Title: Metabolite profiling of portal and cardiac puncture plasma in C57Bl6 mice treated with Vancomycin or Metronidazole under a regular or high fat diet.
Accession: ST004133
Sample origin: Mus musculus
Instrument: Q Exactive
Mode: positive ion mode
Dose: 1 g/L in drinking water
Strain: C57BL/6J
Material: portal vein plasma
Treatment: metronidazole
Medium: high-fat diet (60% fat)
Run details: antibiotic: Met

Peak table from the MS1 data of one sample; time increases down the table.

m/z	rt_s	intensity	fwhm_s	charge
235.070	378	3.3e5	2	-
143.048	378	8.7e5	3	-
192.088	378	3.6e5	1	-
727.701	378	3.5e5	2	-
152.106	378	3.1e6	3	-
216.084	378	6.9e5	20	-
353.142	378	3.3e5	1	-
354.135	378	3.0e5	2	-
408.201	378	2.4e5	1	-
219.075	379	1.5e6	3	-
173.200	379	3.8e5	1	-
672.468	379	3.2e5	2	-
133.060	379	1.2e6	3	-
136.083	379	8.4e5	3	-
139.122	379	4.9e5	9	-
520.694	379	2.4e5	2	-
502.290	379	2.7e6	3	1
81.017	379	1.5e6	18	-
146.979	379	5.7e5	5	-
286.272	379	4.8e5	3	-
464.310	379	4.3e5	3	-
153.109	379	2.6e5	3	-
195.122	379	9.1e5	17	-
467.294	379	2.7e5	2	-
237.085	379	2.6e5	2	-
239.147	380	3.8e5	16	-
300.199	380	2.6e5	4	-
573.728	380	3.1e5	2	-
240.179	380	2.9e5	5	-
169.985	380	8.7e5	3	-
173.164	380	7.7e5	3	-
151.096	380	5.5e5	16	-
607.750	380	3.3e5	3	3
143.154	380	2.8e5	10	-
257.094	380	2.8e5	3	-
438.295	381	1.0e6	2	1
198.184	381	4.4e5	16	-
132.101	381	4.2e5	4	-
605.919	381	2.6e5	3	2
771.518	381	2.5e5	2	-
554.715	381	2.4e5	1	-
476.303	381	1.2e6	4	1
423.268	381	1.1e6	3	1
365.103	381	5.7e5	8	-
309.153	381	2.9e5	2	-
520.359	381	2.2e5	4	-
327.065	381	2.1e6	4	1
360.147	381	5.8e5	7	-
141.000	381	2.9e5	20	-
266.083	382	2.3e5	3	-
173.070	382	4.3e5	4	-
183.067	382	3.7e5	3	-
75.099	382	3.5e5	11	-
191.080	382	1.8e6	4	1
349.119	382	2.9e5	3	-
255.078	382	2.8e5	3	-
455.331	382	2.6e5	3	-
478.290	383	1.9e6	3	1
207.112	383	6.1e5	3	-
192.088	383	2.6e5	3	-
554.380	383	2.6e5	5	-
204.064	383	7.1e5	2	-
565.279	383	4.4e5	4	1
579.190	383	3.7e5	2	1
472.187	383	3.0e5	2	-
607.140	383	2.6e5	3	-
695.477	383	2.3e5	3	-
560.324	383	1.5e6	6	-
544.166	383	6.2e5	4	1
504.304	383	4.9e5	3	1
83.060	383	4.3e5	12	-
281.111	383	3.3e5	2	-
103.053	383	2.6e5	2	-
173.077	383	2.3e5	9	-
226.052	383	2.7e6	4	1
604.141	383	2.6e6	3	1
405.091	383	7.3e5	3	-
138.090	383	4.5e5	4	-
167.015	383	3.3e5	5	-
426.082	383	3.0e5	4	-
296.093	383	3.0e5	3	-
80.020	383	2.5e5	6	-
193.096	383	2.3e5	5	-
121.064	384	7.6e5	4	-
503.293	384	5.9e5	3	-
104.061	384	7.2e5	4	-
561.327	384	4.6e5	6	-
244.082	384	1.0e6	5	-
606.136	384	7.0e5	4	-
626.122	384	5.3e5	3	-
588.403	384	2.9e5	3	3
736.306	384	2.4e5	3	-
425.078	385	1.9e6	4	-
404.100	385	1.8e6	3	1
121.087	385	2.5e5	2	-
318.179	385	3.2e5	4	-
258.190	385	2.7e5	2	-
480.306	385	2.5e6	3	1
122.096	385	3.5e5	13	-
217.103	385	2.6e5	6	-
546.279	385	2.5e5	3	-
244.225	385	3.4e5	3	-
512.464	385	2.4e5	2	1
128.081	385	2.3e5	4	-
246.015	386	9.9e5	5	-
272.231	386	3.8e5	3	-
205.096	386	5.3e5	3	-
684.638	386	3.0e5	2	-
569.056	386	2.2e5	3	-
264.050	386	9.0e5	3	1
124.086	386	4.7e5	17	-
277.174	386	2.7e5	2	-
198.096	387	3.0e5	4	-
315.135	387	1.4e6	3	1
104.061	387	2.9e5	2	-
622.425	387	2.2e5	1	-
385.376	388	2.3e5	3	-
443.294	388	2.0e6	4	1
441.279	388	5.1e5	3	1
156.101	388	3.4e5	4	-
762.459	388	6.1e5	3	1
220.135	388	4.0e5	3	-
121.083	388	2.4e5	1	-
476.272	388	6.5e5	3	1
118.064	388	2.8e5	7	-
77.293	389	4.8e5	3	-
120.080	389	2.4e6	3	1
639.331	389	1.4e6	3	1
617.349	389	1.1e6	3	1
367.267	389	2.5e5	5	-
353.142	389	9.5e5	5	-
661.314	389	3.7e5	2	1
264.194	389	2.6e5	2	-
156.137	389	2.4e5	1	-
90.275	390	2.8e5	4	-
171.148	390	1.3e6	5	1
450.285	390	6.5e5	5	-
410.291	390	6.3e5	6	-
691.975	390	2.3e5	3	-
272.206	391	1.2e6	4	1
409.288	391	2.7e6	6	-
449.282	391	2.5e6	5	-
427.324	391	1.0e6	6	-
394.182	391	9.5e5	6	-
106.823	391	4.6e5	5	-
167.153	391	2.9e5	12	-
254.196	391	2.7e5	4	-
214.154	391	8.9e5	4	2
101.070	391	6.7e5	18	-
128.106	391	6.4e5	4	-
156.101	391	5.9e5	5	-
171.185	391	5.3e5	17	1
90.976	391	4.2e5	9	-
396.179	391	3.5e5	5	-
146.153	391	3.0e5	3	-
173.077	391	2.6e5	3	-
135.101	391	2.4e5	6	-
102.127	392	1.2e6	18	-
100.111	392	7.9e5	4	-
427.276	392	6.5e5	2	-
204.044	392	5.4e5	5	-
115.069	392	1.3e6	1	-
204.040	392	3.6e5	5	-
399.305	393	1.2e6	3	1
200.073	393	6.3e5	3	-
201.068	393	3.9e5	3	-
520.330	394	8.7e5	4	1
160.132	394	4.4e5	3	-
456.402	394	3.1e5	3	-
790.566	394	2.2e6	3	1
115.063	394	9.8e5	3	-
289.045	394	6.1e5	3	1
86.071	394	4.5e5	4	-
249.105	395	1.3e6	3	1
245.184	395	1.2e6	4	1
790.603	395	6.6e5	3	1
354.182	395	1.1e6	3	1
604.350	395	7.9e5	5	1
116.070	395	2.2e5	4	-
173.070	396	1.0e6	3	1
454.386	396	3.1e5	3	-
766.568	396	2.3e6	3	1
415.300	396	6.1e5	3	1
794.598	397	2.6e6	4	1
89.617	397	2.7e5	2	-
86.948	397	1.3e6	1	-
87.060	397	6.2e5	1	-
86.949	397	2.0e6	1	-
792.582	398	1.3e6	4	1
796.576	398	2.4e6	4	1
159.091	398	5.9e5	4	1
87.173	398	4.1e5	1	-
146.059	398	2.7e5	4	-
249.059	398	2.2e5	3	-
227.078	399	3.0e5	3	-
792.545	399	3.6e5	3	1
87.396	399	3.0e5	1	-
195.639	399	4.2e5	3	-
87.061	400	3.0e6	3	-
87.060	400	2.2e6	3	-
796.612	400	1.0e6	5	1
87.171	400	3.9e5	3	-
778.531	400	3.9e5	4	1
428.371	400	1.1e6	3	1
234.068	400	2.7e6	3	1
426.355	400	2.7e6	3	1
768.547	400	5.7e5	3	1
798.588	400	4.7e5	5	1
742.570	401	6.3e5	3	1
301.119	401	4.7e5	3	-
87.174	401	1.5e6	2	-
87.172	401	9.2e5	2	-
87.619	401	4.9e5	2	-
754.531	401	5.2e5	3	-
87.508	402	2.8e6	3	-
196.646	402	6.3e5	3	-
787.520	402	6.1e5	3	-
117.065	402	3.1e5	3	-
84.282	402	1.7e6	1	-
770.561	402	7.4e5	4	1
770.594	402	5.2e5	5	-
209.091	402	2.5e5	3	-
84.393	402	1.4e6	1	-
87.622	402	5.7e5	2	-
87.733	402	2.6e5	3	-
84.505	403	4.2e5	1	-
84.506	403	1.5e6	3	-
772.613	403	6.1e5	3	1
755.534	403	2.8e5	3	-
424.339	403	5.9e5	4	1
184.072	404	1.3e6	13	-
84.059	404	2.8e5	5	-
189.639	404	8.3e5	5	2
84.619	404	1.1e6	2	-
189.890	405	3.1e5	5	-
84.507	405	2.4e6	4	-
759.657	405	3.6e5	5	1
774.629	405	3.0e5	5	-
84.618	406	5.8e5	6	-
270.216	406	2.6e5	3	-
400.339	406	2.9e6	3	1
744.584	406	2.2e6	4	1
746.563	406	1.5e6	4	1
425.284	406	3.3e5	3	-
744.548	407	1.8e6	3	1
81.615	407	7.8e5	1	-
398.323	407	6.2e5	3	-
84.731	407	2.9e5	2	-
769.551	407	2.6e5	2	2
776.607	407	2.5e5	3	1
81.393	407	2.5e5	3	-
730.532	407	2.2e6	3	1
81.616	407	1.2e6	3	-
782.051	407	2.3e5	2	1
781.045	407	2.2e5	2	-
774.556	407	2.5e5	4	-
382.269	407	2.4e5	3	-
748.576	407	8.8e5	3	1
564.355	407	7.4e5	3	1
718.568	407	7.3e5	3	1
232.081	407	4.8e5	3	-
88.075	407	3.1e5	4	-
120.080	408	2.3e6	1	-
81.617	408	1.7e6	2	-
206.091	408	9.1e5	3	1
720.547	408	8.0e5	3	1
81.728	408	7.3e5	2	-
234.097	408	6.9e5	3	1
81.727	408	4.4e5	3	-
228.073	408	3.9e5	4	-
102.127	408	1.1e6	3	-
254.063	408	2.2e5	3	-
167.089	408	2.5e6	1	-
193.096	408	1.9e6	3	1
648.375	408	1.3e6	4	1
720.583	409	2.0e6	4	1
706.532	409	1.9e6	3	1
191.080	409	1.8e6	4	1
176.070	409	6.9e5	3	-
301.283	409	4.7e5	3	1
371.324	409	3.3e5	4	-
369.283	409	2.2e5	2	-
128.130	409	1.1e6	1	-
347.140	409	9.0e5	4	1
204.044	409	2.7e5	5	-
213.062	410	8.8e5	4	-
149.059	410	7.1e5	2	-
272.206	410	6.6e5	3	1
369.121	410	2.6e5	4	-
653.330	410	2.4e5	5	-
144.981	410	6.1e5	5	1
252.180	410	2.5e5	4	-
175.139	410	2.6e6	1	-
151.096	410	3.0e5	10	-
103.054	410	2.5e5	3	-
131.048	411	6.9e5	2	1
167.083	411	4.7e5	3	-
188.067	411	3.9e5	2	1
221.091	411	3.6e5	4	1
210.049	411	2.8e6	4	1
102.127	411	1.5e6	3	-
149.059	411	1.0e6	2	-
352.068	411	9.2e5	4	-
118.064	411	3.0e5	7	-
190.085	411	2.8e5	4	1
397.108	411	2.3e5	3	1
127.124	411	1.3e6	3	-
218.099	411	9.4e5	4	1
776.572	411	3.2e5	3	1
157.109	411	2.6e5	3	-
384.094	411	2.6e5	3	-
372.308	412	8.1e5	3	1
130.158	412	6.9e5	5	1
370.292	412	5.1e5	3	1
239.147	412	2.3e5	10	-
88.112	413	3.2e5	4	-
123.091	413	2.9e5	10	-
114.066	413	2.4e5	11	-
171.148	413	1.2e6	1	-
427.300	413	3.6e5	10	-
130.097	414	6.5e5	4	1
139.122	414	2.5e5	10	1
102.127	415	1.9e6	4	-
101.070	415	8.7e5	9	1
173.077	415	3.8e5	4	-
83.060	415	3.4e5	10	-
173.200	415	3.0e5	11	-
72.080	415	2.7e5	2	-
145.169	415	2.6e5	10	-
128.081	415	1.1e6	2	1
286.221	415	7.0e5	3	1
146.164	415	2.4e5	5	-
195.122	415	5.8e5	33	-
124.086	415	3.6e5	10	-
258.191	416	2.4e5	3	-
155.010	416	6.7e5	3	-
347.296	416	9.3e5	3	1
158.153	416	3.7e5	3	-
72.080	417	2.7e6	1	-
276.124	417	5.9e5	3	-
81.017	417	6.6e5	8	-
166.057	417	2.5e5	4	-
136.075	418	2.1e6	3	1
613.335	418	2.8e5	2	-
396.184	418	2.7e5	1	-
362.017	418	2.2e5	2	-
226.044	418	1.2e6	4	-
608.382	418	4.6e5	4	1
203.222	418	2.3e5	10	-
639.732	418	2.2e5	3	-
165.054	418	2.9e6	4	-
150.127	418	1.8e6	3	-
123.043	418	3.5e5	2	-
209.104	418	3.2e5	5	-
100.075	418	2.7e5	7	-
274.095	418	2.6e5	6	-
234.156	418	1.2e6	5	-
194.127	418	6.3e5	5	-
154.122	418	6.2e5	4	-
74.060	418	2.3e5	4	-
697.355	419	6.8e5	4	1
151.130	419	2.6e5	3	-
195.137	419	4.5e5	4	-
187.021	419	2.5e5	18	-
692.400	419	9.1e5	4	1
135.101	419	2.5e5	23	-
355.218	420	4.5e5	4	-
146.164	420	2.7e5	4	-
130.108	420	2.6e5	11	-
185.164	421	8.6e5	4	1
102.127	421	1.9e6	12	-
141.000	421	2.7e5	25	-
226.950	422	5.8e5	6	-
173.077	422	4.1e5	4	1
217.103	422	3.5e5	11	-
173.200	422	2.8e5	5	1
86.096	422	2.5e6	1	-
176.065	422	9.6e5	1	-
90.091	422	3.7e5	4	1
116.081	423	1.1e6	2	1
160.107	423	1.1e6	3	1
143.153	423	3.8e5	24	1
146.979	423	2.6e5	6	-
130.086	424	1.9e6	3	1
192.158	424	1.4e6	3	1
783.566	424	2.4e5	9	1
312.038	425	3.9e5	5	-
237.085	425	3.1e5	4	-
244.051	425	2.3e5	5	-
173.127	425	3.5e5	3	-
329.140	425	8.1e5	4	1
397.127	425	3.6e5	3	1
482.216	426	3.7e5	3	1
87.099	426	1.4e6	2	-
118.097	427	2.7e5	4	-
134.107	427	4.2e5	3	-
797.646	427	2.2e5	5	1
211.068	427	3.5e5	5	-
81.017	428	4.9e5	7	-
189.086	429	1.2e6	4	1
